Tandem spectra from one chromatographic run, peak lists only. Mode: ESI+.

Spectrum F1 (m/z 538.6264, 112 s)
strong (>30%): 251.9669 282.1359 299.9308 320.9627 347.2974 405.3135 449.1151 458.2353 502.0100 507.9031

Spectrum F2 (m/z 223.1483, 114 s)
strong (>30%): 125.1301 141.9654 142.9574 162.1184 175.0804 180.9874 182.9724 191.0161 204.0914 216.1433

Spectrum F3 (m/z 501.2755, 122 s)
strong (>30%): 186.9133 250.9950 258.9697 259.0882 267.1276 317.9718 325.9763 353.0014 426.2307 445.0678

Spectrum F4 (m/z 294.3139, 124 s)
strong (>30%): 140.0426 147.0639 160.1323 175.0565 206.0201 258.0257 266.7860 276.0626
medium (5-30%): 171.1117 213.2102

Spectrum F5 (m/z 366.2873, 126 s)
strong (>30%): 143.1190 213.0939 228.1286 271.3028 277.0916 278.9096 295.0982 310.0419 333.1397 357.3922

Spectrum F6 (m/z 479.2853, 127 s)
strong (>30%): 114.1042 153.0536 185.0787 227.0901 251.1210 281.0979 299.1146 318.1314 384.4113 477.2765

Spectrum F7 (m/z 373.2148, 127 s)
strong (>30%): 141.0226 156.0926 173.1322 224.1701 295.0233 313.0731 313.1787 315.1255 331.2133 371.2617

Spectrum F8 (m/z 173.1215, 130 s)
strong (>30%): 112.0035 113.0165 115.0349 133.0070 136.9343 146.9965 150.0080 154.9760 158.0027

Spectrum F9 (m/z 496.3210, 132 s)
strong (>30%): 115.0393 125.0612 185.0825 194.0254 223.0427 224.0840 227.0904 291.0590 303.1163
medium (5-30%): 178.0629

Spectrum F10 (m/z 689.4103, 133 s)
strong (>30%): 198.9930 259.0019 269.0923 343.1165 346.1010 369.1145 370.1244 384.1465 558.8792 674.0131

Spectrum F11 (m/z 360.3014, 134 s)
strong (>30%): 163.0723 167.0718 181.0487 248.0218 267.0527 284.0240 300.0962 317.0854 317.1811 342.2322

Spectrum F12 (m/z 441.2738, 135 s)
strong (>30%): 128.8950 185.0790 190.9583 236.8815 306.1274 314.1057 319.2327 335.1031 397.1592 433.2015

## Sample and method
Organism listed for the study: Homo sapiens
MS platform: maXis
Preparation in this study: Moist swabs (50% ethanol), extracted in ethanol-water (1:1); reverse-phase C18 LC, ESI positive, Bruker maXis Impact MS/MS.
Data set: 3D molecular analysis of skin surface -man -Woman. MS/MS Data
